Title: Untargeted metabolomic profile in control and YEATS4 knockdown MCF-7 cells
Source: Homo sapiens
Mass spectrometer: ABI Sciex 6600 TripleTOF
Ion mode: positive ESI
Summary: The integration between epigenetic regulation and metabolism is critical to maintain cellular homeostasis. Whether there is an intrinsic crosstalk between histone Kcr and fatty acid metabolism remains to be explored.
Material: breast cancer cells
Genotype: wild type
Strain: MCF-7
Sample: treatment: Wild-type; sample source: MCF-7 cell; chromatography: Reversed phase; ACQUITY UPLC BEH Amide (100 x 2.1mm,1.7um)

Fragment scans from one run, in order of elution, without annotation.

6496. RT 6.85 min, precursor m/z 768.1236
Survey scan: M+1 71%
123.0592 52
136.0669 287
232.0961 69
250.1024 87
261.1364 126
296.9618 69
314.9790 87
428.0647 87
450.0368 999
532.0306 496
546.0707 86
564.0656 424
628.0536 522
646.0728 883

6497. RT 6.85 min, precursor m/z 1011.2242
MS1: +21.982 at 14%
136.0636 16
348.0939 11
428.0589 21
524.0765 32
532.0209 21
542.0878 125
628.0607 16
646.0692 38
662.1174 11
664.1440 999
768.1003 11
768.4236 11
1011.2382 16

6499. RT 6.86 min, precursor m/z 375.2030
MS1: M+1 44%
58.9088 94
70.0679 187
72.0832 187
84.0869 281
100.0445 94
102.0562 468
129.1125 375
130.0932 468
136.0671 187
147.1172 999
203.1497 187
221.1425 187
258.1590 187
276.1703 281

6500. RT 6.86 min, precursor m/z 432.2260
70.0714 115
84.0482 461
88.0423 230
129.1077 637
147.1206 346
171.0807 346
209.0916 230
262.1485 999
268.1440 230
271.1487 230
286.1474 230
303.2092 230
328.1466 230
432.2248 711

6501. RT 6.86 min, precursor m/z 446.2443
97.0340 400
123.0594 599
129.1061 799
130.0916 400
136.0688 400
143.1218 400
147.1189 599
171.1267 599
200.1462 400
258.1545 799
262.1507 599
276.1703 599
331.2112 999
375.2306 599

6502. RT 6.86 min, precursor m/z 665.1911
97.0298 29
136.0655 480
137.0690 102
232.0922 176
233.0974 147
348.0840 25
349.0916 20
428.0567 858
429.0576 999
445.1139 37
524.0806 301
525.0849 968
542.0953 93
543.0938 360

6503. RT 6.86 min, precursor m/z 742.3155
136.0655 260
137.0673 101
232.0922 204
233.0953 141
349.0942 90
428.0509 954
429.0576 957
445.1139 80
524.0806 570
525.0849 999
542.0887 112
543.0905 411
602.0725 119
665.1451 111

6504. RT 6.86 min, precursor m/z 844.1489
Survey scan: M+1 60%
114.0511 158
128.0877 158
136.0606 158
153.1507 158
179.0518 158
232.0922 158
308.0986 473
524.0677 473
550.0856 631
672.1297 473
704.0862 631
722.0809 999
724.1064 316
844.1535 789

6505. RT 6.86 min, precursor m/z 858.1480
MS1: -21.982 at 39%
78.0719 35
98.1293 35
122.0528 35
136.0753 35
314.9820 70
348.0761 70
546.0519 174
564.0666 999
604.0432 70
672.1370 70
686.1273 367
718.0683 70
736.0870 105
844.4271 105

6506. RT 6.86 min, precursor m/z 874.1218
56.9927 77
159.0839 77
161.0023 77
203.7771 77
204.1806 77
287.0634 153
564.0732 306
580.0460 153
620.0256 153
638.0189 153
686.1199 153
702.1224 153
734.0410 715
752.0766 999

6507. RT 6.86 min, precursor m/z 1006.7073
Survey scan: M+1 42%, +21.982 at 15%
154.8284 28
173.0773 28
176.0519 28
428.0596 84
524.0967 111
542.0920 479
543.1036 56
564.0566 56
664.1451 999
665.1597 84
686.1457 84
734.0333 56
752.0612 84
873.9374 56

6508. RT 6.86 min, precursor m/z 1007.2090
136.0655 120
232.0900 80
428.0567 80
524.0742 367
542.0854 513
543.0773 160
544.0964 80
564.0833 160
662.0859 80
664.1451 999
665.1524 377
686.1420 80
758.0120 80
893.1280 80

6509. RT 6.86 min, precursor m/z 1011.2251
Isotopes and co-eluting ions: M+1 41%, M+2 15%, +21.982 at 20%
232.0900 10
428.0596 18
524.0839 37
542.0953 63
664.1415 999
1011.2355 35

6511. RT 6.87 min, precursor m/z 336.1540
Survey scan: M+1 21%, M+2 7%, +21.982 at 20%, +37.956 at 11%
74.0255 43
84.0482 579
87.0574 114
88.0410 26
96.0467 26
98.9860 196
104.1094 26
116.0379 43
126.0599 999
133.0658 331
138.0596 161
168.0739 34
181.0696 34
204.0922 100

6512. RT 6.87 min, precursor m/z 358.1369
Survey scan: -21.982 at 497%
72.0832 108
84.0482 162
98.9888 108
123.0563 999
126.0615 293
133.0675 162
138.0596 162
143.0411 216
165.0702 108
238.0932 162
243.1070 725
313.1241 162
341.1055 162
358.1322 460

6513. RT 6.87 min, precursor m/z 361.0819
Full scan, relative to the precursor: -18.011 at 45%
58.0651 190
84.0444 127
97.0326 253
123.0594 759
136.0638 999
167.0279 127
180.0706 127
186.0333 127
190.0262 127
212.0466 127
214.0219 190
216.0374 127
240.0446 317
348.0866 253

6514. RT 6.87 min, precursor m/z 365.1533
84.0444 186
102.0604 186
114.0572 280
116.0152 186
123.0563 186
124.0498 93
125.8832 93
130.0515 280
132.0723 186
133.0464 280
142.0378 186
160.0656 280
216.0911 999
218.0665 186

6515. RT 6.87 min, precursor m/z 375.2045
46.0654 49
50.9611 49
84.0805 327
86.0611 148
100.0403 148
102.0576 712
123.0563 99
129.1045 999
130.0900 247
147.1172 557
216.0932 99
258.1590 148
276.1750 99
375.2007 524

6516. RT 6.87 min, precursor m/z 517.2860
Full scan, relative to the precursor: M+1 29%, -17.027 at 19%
97.0312 152
123.0594 101
129.1077 332
155.0891 101
185.1086 101
200.1442 152
217.1191 101
256.1465 101
262.1530 203
275.1810 101
314.1918 152
333.1887 101
348.0814 101
517.2886 999

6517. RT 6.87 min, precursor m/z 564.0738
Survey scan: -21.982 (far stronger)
198.9808 71
200.9343 178
204.1003 107
217.0011 71
223.1135 71
232.0943 71
250.1028 326
296.9671 403
314.9795 381
370.0733 71
392.9811 71
410.2646 71
450.0405 999
546.0585 107

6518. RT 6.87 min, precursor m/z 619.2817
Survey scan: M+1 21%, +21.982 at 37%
55.9661 70
70.0714 70
73.0962 70
171.1101 70
250.1140 139
288.1383 139
304.1619 139
316.1254 598
387.1634 999
416.2442 139
450.0435 209
486.2399 139
562.0291 139
564.0799 139

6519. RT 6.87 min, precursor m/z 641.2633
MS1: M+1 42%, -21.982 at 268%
153.8263 86
171.1211 86
172.8998 86
204.0922 172
387.1772 172
404.4499 172
466.0139 172
467.0186 172
480.2342 172
484.0205 172
513.7913 172
563.0457 172
619.3329 172
641.2640 999

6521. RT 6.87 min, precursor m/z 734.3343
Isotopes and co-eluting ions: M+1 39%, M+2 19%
86.0963 61
129.1045 41
167.1387 41
200.9403 61
244.1380 41
250.1117 61
296.9744 81
308.0986 41
314.9820 61
373.1943 61
450.0345 469
546.0618 163
564.0699 339
734.3380 999

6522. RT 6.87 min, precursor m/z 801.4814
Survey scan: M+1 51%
112.9328 9
555.3389 9
560.2712 9
629.7675 9
654.4203 21
734.3342 36
766.9686 9
783.4653 9
784.4766 9
798.9891 9
801.4819 999

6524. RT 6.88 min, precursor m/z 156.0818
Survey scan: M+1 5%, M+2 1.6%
56.0513 87
66.0360 19
68.0521 37
81.0464 90
82.0554 182
83.0629 579
93.0486 407
95.0644 75
110.0760 999

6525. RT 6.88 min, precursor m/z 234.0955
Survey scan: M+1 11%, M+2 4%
56.0492 101
80.0537 41
81.0489 24
82.0566 45
83.0603 59
84.0469 78
93.0472 57
95.0644 24
106.0310 24
110.0745 266
111.0454 30
112.0428 24
123.0578 999
155.0785 42

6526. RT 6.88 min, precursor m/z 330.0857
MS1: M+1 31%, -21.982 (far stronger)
70.0654 289
84.0469 579
98.9887 434
123.0578 999
136.0752 289
184.0068 289
191.0464 289
201.0457 434
214.0773 289
237.0468 289
273.0541 434
285.0594 723
313.0616 579
330.0891 723

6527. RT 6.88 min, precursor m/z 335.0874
57.0362 17
62.9629 13
75.0446 54
81.0350 151
85.0289 27
98.9873 999
109.0345 142
123.0578 62
127.0432 53
145.0566 17
155.0190 13
163.0683 25
173.0254 155
261.0481 74

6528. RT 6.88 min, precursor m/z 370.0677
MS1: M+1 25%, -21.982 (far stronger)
58.0447 47
62.9629 47
71.0440 47
81.0350 140
98.9859 999
109.0360 93
119.0132 347
120.9683 482
136.0637 140
158.0450 715
173.0309 93
235.0065 187
250.1138 234
272.0726 93

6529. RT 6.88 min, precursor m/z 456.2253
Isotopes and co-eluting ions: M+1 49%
70.0690 342
97.0312 999
116.0756 137
123.0609 579
136.0637 137
183.0435 137
213.1017 274
227.1175 414
230.1136 205
324.1287 205
341.1597 520
359.1620 205
439.2062 205
456.2268 274

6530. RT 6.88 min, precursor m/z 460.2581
60.0511 82
70.0713 82
84.0855 82
123.0578 82
129.1044 999
198.1272 164
199.1135 123
212.1140 82
216.1426 867
226.1570 82
267.1597 164
309.1699 230
424.2327 123
460.2581 451

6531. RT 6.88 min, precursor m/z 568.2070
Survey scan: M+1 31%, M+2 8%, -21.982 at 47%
129.1060 37
130.0546 24
136.0654 24
177.0377 49
198.1291 24
231.0548 24
233.0844 24
243.0542 24
261.0844 24
421.1036 61
439.1031 49
493.1310 49
550.1412 49
568.2125 999

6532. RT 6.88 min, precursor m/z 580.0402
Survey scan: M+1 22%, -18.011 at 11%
178.0732 70
232.0920 70
232.9535 70
250.1026 70
271.9892 70
312.9348 106
330.9450 141
351.9698 70
386.0246 141
447.9824 141
465.9984 999
562.0319 106
568.2092 258
580.0489 106

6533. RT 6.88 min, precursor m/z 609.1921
126.0551 58
138.0661 87
139.0603 58
169.0718 58
171.0861 116
186.0868 87
187.0870 116
204.0941 329
205.0931 280
243.0520 58
438.2731 58
466.0105 87
591.1766 999
609.1932 116

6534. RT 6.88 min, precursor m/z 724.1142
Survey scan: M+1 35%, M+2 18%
97.0298 113
133.9816 57
136.0637 227
164.8842 57
165.1857 57
186.0811 113
204.1001 113
232.0941 113
250.1071 170
488.0292 227
584.0429 227
591.1766 227
602.0651 999
724.1248 283

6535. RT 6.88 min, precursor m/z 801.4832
220.7851 10
470.7797 10
560.2841 10
584.0361 10
602.0754 10
784.4524 10
801.4812 999

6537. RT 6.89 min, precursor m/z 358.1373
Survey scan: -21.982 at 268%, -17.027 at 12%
70.0501 111
103.0438 111
123.0593 999
141.0996 223
143.0427 557
150.0309 111
165.0159 223
194.1024 111
225.0952 111
238.0930 223
243.1046 557
313.1139 223
341.1104 223
358.1399 628

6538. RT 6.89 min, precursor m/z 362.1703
72.0819 999
84.0456 120
102.0618 120
116.0347 180
123.0593 240
134.0483 300
136.0637 240
137.0705 120
150.0860 120
164.0407 120
183.1233 240
201.1235 300
211.1204 120
245.0807 180

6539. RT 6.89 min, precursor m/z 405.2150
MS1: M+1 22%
60.0467 104
84.0817 446
102.0575 999
129.1060 777
130.0931 396
147.1171 796
199.0838 84
240.1402 169
241.0950 129
258.1543 557
276.1631 140
369.1975 82
387.2046 249
405.2102 801

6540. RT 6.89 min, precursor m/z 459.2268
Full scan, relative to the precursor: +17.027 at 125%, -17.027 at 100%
70.0690 599
72.0819 200
88.0422 400
102.0589 599
123.0593 400
129.1092 599
147.1154 999
185.0970 400
197.1314 400
199.0758 400
213.0955 400
258.1633 400
344.2061 400
405.2187 999

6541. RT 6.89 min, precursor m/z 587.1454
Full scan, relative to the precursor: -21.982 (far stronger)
64.0312 62
72.0843 62
86.0962 62
87.0337 62
97.0298 62
111.0469 62
115.0890 125
136.0621 62
151.0206 62
205.0992 125
458.1018 249
569.1375 125
569.3555 187
587.1411 999

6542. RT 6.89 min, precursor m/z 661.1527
55.0447 333
70.0654 333
97.0353 333
123.0578 999
129.1028 333
136.0621 333
182.2192 333
343.1276 666
415.0462 999
428.0535 666
539.0952 999
587.1445 999
587.3591 999
661.1600 666

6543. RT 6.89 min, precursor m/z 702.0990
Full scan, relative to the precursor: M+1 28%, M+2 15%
62.0584 48
125.9967 48
136.0686 96
207.8901 48
216.9119 96
250.1026 261
259.1058 96
312.9398 193
330.9603 145
386.0412 96
466.0014 875
562.0352 410
580.0455 999
661.3588 96

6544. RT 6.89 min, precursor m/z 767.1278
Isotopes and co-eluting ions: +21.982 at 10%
69.0224 71
119.9272 71
123.0484 71
136.0605 212
465.9862 212
513.4564 141
531.0461 354
562.0386 141
580.0557 212
627.0649 472
645.0735 999
701.9208 141
702.4086 141
767.1276 283

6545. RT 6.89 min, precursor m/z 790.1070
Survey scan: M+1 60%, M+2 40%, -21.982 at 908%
161.1198 250
170.8215 250
194.9983 250
199.7863 250
201.7857 250
354.0770 749
554.0112 500
564.0661 500
627.0508 749
645.0771 749
650.0518 500
668.0510 999
767.1470 500
767.4078 500

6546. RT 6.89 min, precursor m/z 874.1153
120.0858 179
202.0653 89
263.9649 89
275.7359 89
287.0417 89
305.7642 89
308.1033 179
354.0849 89
562.0486 268
580.0590 179
692.0663 179
734.0403 858
752.0606 999
872.0847 179

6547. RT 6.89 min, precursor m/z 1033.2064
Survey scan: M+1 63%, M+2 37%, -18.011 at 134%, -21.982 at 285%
292.9482 71
305.3048 71
314.9593 71
359.0767 71
370.0270 71
415.8769 71
564.0594 713
686.1304 999
752.0645 141
873.9409 141
874.4769 509
893.1230 212
911.1428 283
1033.2065 479

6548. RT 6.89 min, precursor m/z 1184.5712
54.9863 79
94.9794 79
177.0601 79
180.9126 79
228.9235 79
232.9814 79
273.9163 79
290.8832 79
294.7743 79
330.8606 79
686.1378 238
1033.1749 159
1074.4332 159
1184.5785 999

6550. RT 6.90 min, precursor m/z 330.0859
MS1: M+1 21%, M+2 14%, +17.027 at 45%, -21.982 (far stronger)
44.9909 157
70.0666 157
98.9872 314
103.0779 157
105.0060 157
201.0376 629
237.0444 471
251.0746 314
255.0585 314
273.0677 471
285.0591 999
312.0774 629
313.0514 314
330.0888 786

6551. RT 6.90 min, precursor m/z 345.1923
70.0689 227
84.0803 114
98.9858 345
112.0442 170
123.0561 353
127.0937 114
129.1059 227
136.0652 999
147.1203 170
173.0973 284
204.1401 170
230.0836 170
244.1793 227
247.1088 227

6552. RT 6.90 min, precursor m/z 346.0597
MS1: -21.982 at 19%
57.0712 221
80.9780 221
98.9886 999
101.8956 221
123.0623 221
136.0734 332
137.0671 221
140.1145 221
174.0972 332
176.9964 221
199.9709 221
209.1299 221
231.0823 221
248.1128 221

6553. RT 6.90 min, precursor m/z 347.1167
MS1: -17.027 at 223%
70.0689 171
84.0468 999
130.0561 426
136.0652 256
153.0687 256
158.0996 341
168.0189 765
171.0786 672
185.0471 256
213.0399 256
225.0401 256
232.1517 461
242.0668 845
243.0562 256

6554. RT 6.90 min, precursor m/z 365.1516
84.0494 165
86.0661 165
114.0600 248
123.0483 165
130.0529 330
132.0721 165
133.0494 165
136.0685 165
168.0207 165
172.0616 165
186.0866 165
198.0676 165
216.0928 999
337.9921 165

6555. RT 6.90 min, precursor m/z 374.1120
46.0691 150
54.9280 150
70.0760 301
123.0577 999
129.1059 301
136.0636 451
148.0645 301
164.9165 301
181.1053 451
210.0841 301
232.0875 301
254.0451 301
276.1115 301
374.1119 301

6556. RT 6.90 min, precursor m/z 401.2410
44.0532 250
70.0654 500
72.0807 250
84.0494 500
84.9330 250
101.0717 500
130.0545 749
220.0254 500
250.1069 500
272.1906 500
327.7846 500
366.1898 500
383.0617 999
401.2364 749

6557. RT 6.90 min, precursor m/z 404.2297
84.0842 548
101.0745 888
123.0655 274
129.1074 999
136.9371 274
147.1152 274
222.1318 274
239.1631 274
240.1356 548
258.1563 411
275.1828 274
327.1742 274
369.1891 548
404.2259 685

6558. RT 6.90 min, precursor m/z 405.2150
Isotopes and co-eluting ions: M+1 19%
84.0816 555
102.0574 794
112.0427 148
129.1042 889
130.0898 552
147.1186 999
199.0796 103
240.1443 288
241.0883 164
258.1540 469
276.1652 212
369.1864 120
387.1987 184
405.2155 939

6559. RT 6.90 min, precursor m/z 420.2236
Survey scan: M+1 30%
60.0467 218
71.0890 218
84.0829 545
97.0324 327
102.0574 436
129.1059 983
130.0882 327
147.1169 545
204.1320 327
241.0926 327
258.1563 696
387.2042 436
405.2126 999
420.2241 618

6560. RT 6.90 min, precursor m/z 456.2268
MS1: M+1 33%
70.0654 999
97.0311 275
116.0785 110
123.0561 275
136.0652 165
195.0825 110
199.1153 384
213.0974 165
227.1067 220
230.1262 275
341.1594 445
359.1723 165
439.2087 165
456.2263 165

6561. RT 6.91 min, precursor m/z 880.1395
86.1000 89
125.1210 89
133.9750 89
136.0620 89
145.1445 89
195.9432 89
227.1173 89
341.1620 177
467.5586 177
568.0345 177
586.0650 999
708.0995 177
717.4722 177
758.0533 177
